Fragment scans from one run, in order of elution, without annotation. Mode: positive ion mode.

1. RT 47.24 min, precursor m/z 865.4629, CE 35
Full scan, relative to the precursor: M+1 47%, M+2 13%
• 335.2832 100
• 846.5767 78
• 415.0403 33
• 433.2007 16
• 828.5338 15
• 261.2850 10
• 845.2817 7
• 455.1442 3
• 243.2167 2

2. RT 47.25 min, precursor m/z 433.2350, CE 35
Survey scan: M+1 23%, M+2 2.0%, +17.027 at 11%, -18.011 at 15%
• 336.2429 100
• 416.1419 41
• 262.2965 31
• 318.3076 8
• 244.2500 7
• 173.1278 2
• 280.2997 2

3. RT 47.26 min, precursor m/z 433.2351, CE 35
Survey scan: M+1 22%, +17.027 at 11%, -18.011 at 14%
• 335.2796 100
• 415.1230 32
• 261.2679 27
• 317.3012 4

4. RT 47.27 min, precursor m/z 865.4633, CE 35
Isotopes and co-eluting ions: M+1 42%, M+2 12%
• 335.3121 100
• 846.5674 77
• 415.1066 31
• 433.1976 15
• 828.8657 13
• 261.3011 11
• 845.4766 6
• 827.9030 4
• 455.3091 4
• 749.2285 2

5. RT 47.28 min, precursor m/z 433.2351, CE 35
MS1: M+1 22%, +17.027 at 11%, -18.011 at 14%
• 336.2270 100
• 416.2557 31
• 262.3224 30
• 244.3087 6
• 318.2859 6
• 415.4851 4
• 261.1845 4
• 280.3395 2

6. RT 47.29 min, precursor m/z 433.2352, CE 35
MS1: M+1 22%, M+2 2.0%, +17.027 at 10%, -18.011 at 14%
• 335.2801 100
• 415.0780 32
• 261.2526 27
• 243.2202 7
• 317.3111 4

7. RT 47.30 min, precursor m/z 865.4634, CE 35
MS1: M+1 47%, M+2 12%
• 335.3005 100
• 846.5519 80
• 415.1792 28
• 433.0465 17
• 261.2714 14
• 828.3220 10
• 828.9670 7
• 845.4243 5
• 455.1577 5
• 414.4596 4
• 749.1197 3
• 767.0900 2
• 595.4084 2

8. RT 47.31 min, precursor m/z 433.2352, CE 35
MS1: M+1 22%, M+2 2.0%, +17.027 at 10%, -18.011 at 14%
• 336.2972 100
• 262.2456 28
• 416.2860 27
• 261.2852 9
• 244.2507 8
• 318.3061 7
• 335.2728 5
• 243.2935 3

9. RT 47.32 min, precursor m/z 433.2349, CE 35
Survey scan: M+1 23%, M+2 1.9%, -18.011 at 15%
• 335.2621 100
• 415.1437 32
• 261.2616 27
• 243.2026 7

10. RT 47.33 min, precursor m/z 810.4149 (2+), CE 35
• 736.3620 100
• 737.0662 86
• 679.8639 49
• 680.5336 41
• 1164.5134 27
• 722.6389 24
• 1165.5685 19
• 787.9305 18
• 665.9008 14
• 802.0800 14
• 788.6315 14
• 1221.5570 13
• 1065.4412 12
• 793.0535 10
• 666.6506 8
• 1222.6053 8
• 738.0602 8
• 1066.4204 7
• 1166.4778 7
• 794.1069 7
• 994.3716 6
• 801.4760 6
• 727.6607 6
• 723.6373 5
• 681.4643 5
• 308.1879 4
• 995.3808 4
• 456.2131 3

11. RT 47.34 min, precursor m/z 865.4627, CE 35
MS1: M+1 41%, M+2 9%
• 846.9435 100
• 847.7485 65
• 846.1681 52
• 829.2149 24
• 498.4426 23
• 767.2431 20
• 751.3640 18
• 469.6570 18
• 518.9246 16
• 531.2116 15
• 729.8378 14
• 446.8585 14
• 722.4568 13
• 828.2796 13
• 733.8627 13
• 820.2271 13
• 569.3190 13
• 579.0609 13
• 590.4799 12
• 731.6910 10
• 335.1537 9
• 788.5754 9
• 806.2821 7
• 430.1271 6
• 711.5748 6
• 587.9092 6
• 455.5009 5
• 625.7105 5

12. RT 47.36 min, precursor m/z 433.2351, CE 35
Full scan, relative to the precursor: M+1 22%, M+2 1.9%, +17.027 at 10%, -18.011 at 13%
• 335.2918 100
• 415.0627 29
• 261.2592 25
• 243.2361 6
• 317.3167 4

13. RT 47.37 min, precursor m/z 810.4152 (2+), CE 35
• 736.5925 100
• 680.6476 34
• 679.7997 34
• 737.5163 26
• 1164.5427 25
• 788.0476 18
• 801.7679 15
• 722.6287 14
• 1165.5129 12
• 666.5629 10
• 1221.5002 9
• 1065.3926 7
• 793.1683 7
• 665.7798 7
• 1222.5310 5
• 994.3347 5
• 723.5637 5
• 1066.5035 4
• 735.9923 4
• 789.1006 4
• 794.0806 3
• 1166.5342 3
• 728.1738 3
• 308.1966 3
• 456.1622 3
• 538.2578 3
• 802.6694 2
• 995.2408 2

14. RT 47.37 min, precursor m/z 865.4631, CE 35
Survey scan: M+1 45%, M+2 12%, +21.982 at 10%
• 846.4865 100
• 847.4298 86
• 648.8085 23
• 829.4506 17
• 817.9424 17
• 335.3239 16
• 415.2838 16
• 423.5128 15
• 720.8466 13
• 820.5799 13
• 695.0394 13
• 845.0095 12
• 797.7018 12
• 589.5342 12
• 682.9382 11
• 592.4514 10
• 587.1572 9
• 522.3245 9
• 838.1226 8
• 804.7003 8
• 531.6121 7
• 828.3665 7
• 806.4630 6
• 636.7269 5
• 782.7426 5
• 662.8135 4
• 646.5058 4
• 432.7361 3

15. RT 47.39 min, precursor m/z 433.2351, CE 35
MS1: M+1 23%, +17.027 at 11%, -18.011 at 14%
• 335.3115 100
• 415.1431 29
• 261.2256 24
• 243.2232 7
• 317.2625 4

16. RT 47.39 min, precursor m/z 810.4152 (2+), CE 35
• 736.6228 100
• 680.0339 46
• 737.5004 23
• 1164.4250 17
• 1165.5026 12
• 801.8369 12
• 681.0276 12
• 787.9199 11
• 665.8953 9
• 788.6722 9
• 722.4094 8
• 1221.5430 8
• 666.5422 7
• 1065.3796 7
• 727.9058 6
• 1166.5245 6
• 793.5900 5
• 723.1677 5
• 1222.5947 4
• 1066.4247 4
• 994.4145 4
• 792.8705 3
• 1223.7788 3
• 995.5598 3
• 456.3151 3
• 802.5102 2
• 308.2430 2

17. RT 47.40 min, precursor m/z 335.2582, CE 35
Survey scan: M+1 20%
• 317.2892 100
• 243.2071 82
• 261.1621 54
• 173.1463 28
• 159.1017 24
• 145.0817 21
• 187.1207 19
• 147.1204 19
• 318.2525 19
• 161.1631 18
• 133.1213 15
• 163.1722 15
• 299.3049 15
• 121.1050 13
• 135.1343 13
• 262.2890 11
• 131.1497 11
• 119.1154 11
• 108.9796 10
• 291.2797 9
• 105.1216 9
• 277.2997 8
• 175.1810 7
• 177.2154 7
• 137.1662 6
• 201.1575 5
• 279.2108 5
• 215.2621 4

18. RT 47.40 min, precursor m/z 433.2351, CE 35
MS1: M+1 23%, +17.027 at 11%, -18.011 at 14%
• 336.2199 100
• 416.0744 36
• 262.1984 27
• 318.2528 8
• 244.2393 6
• 261.1780 5
• 280.2426 2

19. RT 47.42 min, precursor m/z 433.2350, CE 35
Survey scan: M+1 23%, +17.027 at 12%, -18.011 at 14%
• 335.2633 100
• 415.1077 33
• 261.1737 26
• 243.2696 7
• 317.2905 4
• 336.3449 3

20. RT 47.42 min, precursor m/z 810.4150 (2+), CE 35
• 736.4055 100
• 737.1007 93
• 680.0534 90
• 1164.3928 29
• 788.2722 28
• 666.0637 22
• 1165.5103 18
• 802.1932 16
• 681.1191 15
• 1065.4822 14
• 1221.5398 13
• 793.5720 13
• 722.3725 11
• 723.0925 11
• 801.5793 10
• 1222.5604 8
• 994.4001 8
• 728.1185 7
• 1166.5603 7
• 1066.4961 6
• 667.0341 4
• 787.6404 4
• 1067.5437 4
• 456.0990 4
• 308.1747 4
• 995.5284 4
• 1223.4846 3
• 794.5023 3

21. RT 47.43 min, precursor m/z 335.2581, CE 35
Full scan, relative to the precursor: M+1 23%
• 317.2582 100
• 243.2600 87
• 261.2091 52
• 173.2218 33
• 159.0941 24
• 161.1245 21
• 187.1419 20
• 147.1277 20
• 145.0239 18
• 135.1338 16
• 299.2519 15
• 163.1557 13
• 133.1443 13
• 149.1463 12
• 121.1546 11
• 131.0763 11
• 119.0938 11
• 244.2496 10
• 277.2091 10
• 291.1893 10
• 109.1010 8
• 279.2849 8
• 105.0381 7
• 305.2560 6
• 107.1271 6
• 137.1386 5
• 177.1766 5
• 199.1874 5

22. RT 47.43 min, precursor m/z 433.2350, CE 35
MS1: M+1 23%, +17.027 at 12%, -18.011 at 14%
• 336.3051 100
• 416.1366 27
• 262.3147 27
• 261.1800 8
• 244.2589 8
• 318.3386 8
• 415.4589 2

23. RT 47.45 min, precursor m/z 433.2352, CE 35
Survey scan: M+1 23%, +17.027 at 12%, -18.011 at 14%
• 335.2864 100
• 415.1276 32
• 261.2162 26
• 317.3885 3

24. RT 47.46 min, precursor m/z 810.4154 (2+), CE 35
• 736.5694 100
• 680.0788 53
• 737.5543 24
• 1164.4807 18
• 788.0721 17
• 722.5632 14
• 801.8345 12
• 1165.6091 11
• 665.8403 10
• 681.0743 10
• 1221.4795 9
• 1065.5095 8
• 666.5627 7
• 1066.5695 5
• 727.7839 5
• 793.3865 5
• 789.0308 5
• 1222.5778 5
• 1166.5415 4
• 994.3950 4
• 794.1370 3
• 723.5218 3
• 995.3437 3
• 792.6566 2
• 456.2410 2
• 308.2544 2

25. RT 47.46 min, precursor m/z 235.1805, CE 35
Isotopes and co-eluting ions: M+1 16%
• 86.0543 100
• 87.0715 6
• 166.0515 5

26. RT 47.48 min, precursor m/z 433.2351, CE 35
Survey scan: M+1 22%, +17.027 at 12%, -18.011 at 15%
• 335.3085 100
• 415.1277 32
• 261.2331 25
• 317.3213 4

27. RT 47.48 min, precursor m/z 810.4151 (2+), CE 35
• 736.6153 100
• 679.7617 30
• 680.4468 24
• 737.6286 18
• 1164.5018 17
• 788.1501 17
• 801.8478 14
• 666.0931 13
• 722.6910 13
• 1165.4672 12
• 681.0488 11
• 1221.5282 8
• 1065.4841 7
• 793.5554 7
• 1222.4985 6
• 1066.4795 5
• 994.4185 5
• 1166.5476 4
• 727.6957 4
• 723.6437 4
• 1223.5563 3
• 995.4593 3
• 667.0803 2
• 456.2806 2
• 789.1800 2

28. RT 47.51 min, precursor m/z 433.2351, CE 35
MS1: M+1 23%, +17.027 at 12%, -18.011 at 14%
• 335.2540 100
• 415.0957 35
• 261.2157 25
• 243.2308 7
• 317.3031 3

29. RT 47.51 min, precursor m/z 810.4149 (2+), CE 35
• 736.5901 100
• 680.0763 56
• 1164.4783 22
• 737.4211 19
• 788.0826 15
• 801.7525 15
• 1165.5245 14
• 722.7026 14
• 681.0416 13
• 793.4710 11
• 1221.4749 10
• 665.8495 10
• 1065.4031 8
• 666.5909 8
• 727.9391 6
• 1222.5455 6
• 738.0486 5
• 723.5193 5
• 994.3281 5
• 1166.5471 5
• 789.0430 5
• 1066.3865 5
• 802.4721 3
• 308.1774 3
• 995.4582 2
• 439.0849 2
• 1223.5342 2

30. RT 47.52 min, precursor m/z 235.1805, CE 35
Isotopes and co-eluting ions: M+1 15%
• 86.0515 100
• 87.1270 6
• 166.1481 3

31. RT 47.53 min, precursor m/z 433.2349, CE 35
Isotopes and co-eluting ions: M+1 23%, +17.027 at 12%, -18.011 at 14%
• 335.2469 100
• 415.0692 32
• 261.2355 27
• 243.2208 8
• 317.3162 4
• 336.2484 2

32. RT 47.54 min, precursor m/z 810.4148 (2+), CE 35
• 736.5792 100
• 680.5377 29
• 679.8220 27
• 1164.4077 18
• 788.0368 17
• 737.5698 14
• 801.7789 13
• 1165.5300 13
• 1065.4045 9
• 722.3633 8
• 1221.4496 8
• 665.8203 7
• 793.1995 7
• 666.6246 6
• 722.9673 6
• 1222.4531 6
• 1066.5409 5
• 789.0158 4
• 994.3649 4
• 727.8021 3
• 1166.6084 3
• 723.6586 3
• 794.1033 3
• 456.1646 2
• 308.3016 2

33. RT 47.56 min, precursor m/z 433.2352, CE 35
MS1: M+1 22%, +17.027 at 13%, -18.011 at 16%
• 335.2605 100
• 415.0967 33
• 261.2362 25
• 243.2464 7
• 317.2918 4

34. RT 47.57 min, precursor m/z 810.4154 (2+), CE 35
• 737.1304 100
• 736.3431 93
• 680.0939 87
• 1164.5100 30
• 1165.5276 18
• 788.7261 18
• 802.0482 18
• 681.1236 15
• 722.3558 13
• 1065.4155 13
• 723.1349 12
• 1221.4785 12
• 787.9246 12
• 665.8630 12
• 666.5319 9
• 1222.4578 8
• 793.4131 8
• 1066.4695 8
• 728.1111 6
• 1166.5364 6
• 994.3283 6
• 801.3856 5
• 995.4961 5
• 794.1845 5
• 792.7825 4
• 308.2949 4
• 456.2944 4
• 667.2615 4

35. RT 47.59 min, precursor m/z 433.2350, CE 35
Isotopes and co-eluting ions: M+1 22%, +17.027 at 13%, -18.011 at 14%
• 335.2635 100
• 415.0688 33
• 261.2415 26
• 243.1989 7
• 317.2886 3

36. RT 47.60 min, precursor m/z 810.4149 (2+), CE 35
• 736.3676 100
• 737.1271 99
• 680.0753 94
• 1164.4070 34
• 722.6864 24
• 666.1734 21
• 801.7768 21
• 1165.5415 20
• 1221.6279 17
• 787.8832 15
• 793.6270 15
• 1065.5151 14
• 681.1524 14
• 788.5298 14
• 1222.5465 8
• 994.4385 8
• 1166.5222 7
• 1066.4945 7
• 727.7030 6
• 723.6306 6
• 792.7927 5
• 456.2766 5
• 308.2883 4
• 995.4788 4
• 439.2883 4
• 1223.5415 4
• 555.2921 3
• 667.1735 3

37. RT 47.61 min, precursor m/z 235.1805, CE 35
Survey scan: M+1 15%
• 86.0613 100
• 87.1279 6

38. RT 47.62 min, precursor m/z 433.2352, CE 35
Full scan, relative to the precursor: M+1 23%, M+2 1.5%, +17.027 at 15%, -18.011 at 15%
• 335.2893 100
• 415.0811 34
• 261.1850 27
• 243.2984 8
• 317.2890 4

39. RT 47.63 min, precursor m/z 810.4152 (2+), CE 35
• 736.5949 100
• 680.0747 53
• 1164.4766 17
• 788.0111 17
• 737.6172 17
• 802.0881 13
• 1165.5249 12
• 666.0969 12
• 681.1032 11
• 722.6652 10
• 1221.4989 8
• 1065.4362 7
• 789.1203 6
• 1066.4464 5
• 793.4916 5
• 1222.5726 4
• 994.5276 4
• 1166.5637 4
• 801.4056 3
• 727.6271 3
• 667.0377 3
• 723.5788 3
• 728.6056 3
• 308.2266 2
• 1223.5090 2
• 456.2044 2

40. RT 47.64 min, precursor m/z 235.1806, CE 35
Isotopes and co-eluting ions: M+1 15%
• 86.0481 100
• 87.0550 51
• 166.0488 13

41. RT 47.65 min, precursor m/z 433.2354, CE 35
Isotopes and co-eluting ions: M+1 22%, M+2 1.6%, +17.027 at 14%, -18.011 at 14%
• 335.2513 100
• 415.1366 33
• 261.2305 25
• 243.1999 8
• 317.2290 4
• 336.3088 2

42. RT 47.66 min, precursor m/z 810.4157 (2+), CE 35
• 736.5927 100
• 679.8756 30
• 680.5771 27
• 1164.4336 19
• 737.5859 16
• 801.7441 14
• 788.0574 13
• 722.6730 12
• 1165.5042 11
• 1065.4115 9
• 666.4991 8
• 1221.4802 7
• 665.8216 7
• 793.1854 6
• 1222.6343 4
• 1066.4969 4
• 789.0656 4
• 1166.5049 4
• 994.4261 4
• 723.4406 4
• 794.1131 4
• 727.7320 3
• 802.4794 3
• 681.6194 2
• 456.2595 2
• 995.4789 2

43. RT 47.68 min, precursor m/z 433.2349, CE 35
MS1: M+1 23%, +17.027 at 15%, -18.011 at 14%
• 335.2996 100
• 415.0995 32
• 261.2215 24
• 243.2327 7
• 317.2361 4

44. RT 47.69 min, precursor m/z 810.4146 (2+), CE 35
• 736.5720 100
• 680.0712 57
• 1164.4795 23
• 737.5281 20
• 788.0976 16
• 666.0788 16
• 722.7314 15
• 1165.5122 12
• 801.7902 12
• 681.0128 10
• 1221.5417 9
• 1065.5149 7
• 1222.4812 6
• 728.1209 5
• 793.5934 5
• 789.0928 4
• 666.9891 4
• 1066.4307 4
• 994.4197 4
• 1166.5796 4
• 792.8307 3
• 308.1942 3
• 995.4560 3
• 794.4080 2
• 802.4556 2
• 671.2961 2
• 1223.4287 2

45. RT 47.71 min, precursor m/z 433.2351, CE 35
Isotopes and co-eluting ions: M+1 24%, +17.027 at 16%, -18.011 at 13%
• 335.2784 100
• 415.1234 31
• 261.2177 26
• 243.2293 6
• 317.3807 4

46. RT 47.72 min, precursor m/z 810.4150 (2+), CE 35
• 736.5584 100
• 679.7793 28
• 680.4991 27
• 1164.4969 19
• 737.5721 17
• 788.0831 16
• 722.5920 13
• 1165.5315 12
• 801.7405 11
• 1065.4424 8
• 665.8478 8
• 793.6914 8
• 666.5555 7
• 1221.4736 7
• 994.4317 5
• 1222.5322 5
• 1066.4692 4
• 1166.4731 4
• 727.6271 4
• 681.5401 4
• 728.5992 3
• 723.6757 3
• 789.1550 3
• 792.7899 3
• 308.2228 2
• 456.1478 2

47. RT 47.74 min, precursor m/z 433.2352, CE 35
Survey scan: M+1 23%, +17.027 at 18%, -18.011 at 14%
• 335.3108 100
• 415.1173 34
• 261.2564 26
• 243.2489 8
• 317.3192 4

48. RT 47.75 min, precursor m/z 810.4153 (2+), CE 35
• 736.6810 100
• 801.8975 40
• 679.8666 37
• 680.5390 25
• 1164.3911 20
• 788.1361 18
• 722.6746 16
• 666.0295 15
• 1165.5149 12
• 1221.5251 10
• 1065.5089 9
• 793.1643 7
• 1222.6438 6
• 1066.4814 4
• 994.4097 4
• 727.7020 3
• 728.3929 3
• 995.5318 2
• 794.0006 2
• 308.3112 2
• 1166.6080 2

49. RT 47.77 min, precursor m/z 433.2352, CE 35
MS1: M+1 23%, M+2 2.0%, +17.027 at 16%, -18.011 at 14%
• 335.2382 100
• 415.2130 27
• 261.2719 27
• 243.2485 7
• 317.2781 3

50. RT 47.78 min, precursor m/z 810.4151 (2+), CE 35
• 736.5748 100
• 680.0444 61
• 801.8065 39
• 1164.4840 20
• 788.0208 17
• 722.6824 14
• 1165.5056 13
• 665.8218 10
• 1065.4839 10
• 737.4523 9
• 1221.4801 9
• 802.5410 8
• 666.4384 7
• 1066.4414 6
• 793.2708 6
• 1222.5679 5
• 681.0526 5
• 994.3813 4
• 1166.5166 3
• 789.0555 3
• 794.1926 3
• 456.2573 3
• 728.0223 3
• 308.2010 3
• 1358.5208 2
• 995.3129 2

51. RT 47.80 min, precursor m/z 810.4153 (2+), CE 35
• 736.5791 100
• 679.8692 33
• 680.5494 25
• 737.5493 21
• 1164.5040 19
• 788.1432 17
• 722.8710 15
• 801.7645 14
• 1165.5728 12
• 1221.5217 8
• 1065.4827 8
• 793.2488 8
• 665.8930 8
• 666.5948 7
• 1222.5164 6
• 1066.4326 5
• 994.4006 4
• 789.1161 4
• 681.4028 4
• 727.6329 4
• 728.4255 3
• 794.1446 3
• 1166.5638 3
• 802.5139 2
• 308.2585 2
• 538.2781 2
• 439.2491 2

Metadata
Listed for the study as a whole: Jatropha curcas, blank sample
Acquired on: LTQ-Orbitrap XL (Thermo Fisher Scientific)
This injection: isolate: KDRI2022_SE15_JC0002; tissue: fruit; organism: Jatropha curcas; dev stage: stage 2
Project: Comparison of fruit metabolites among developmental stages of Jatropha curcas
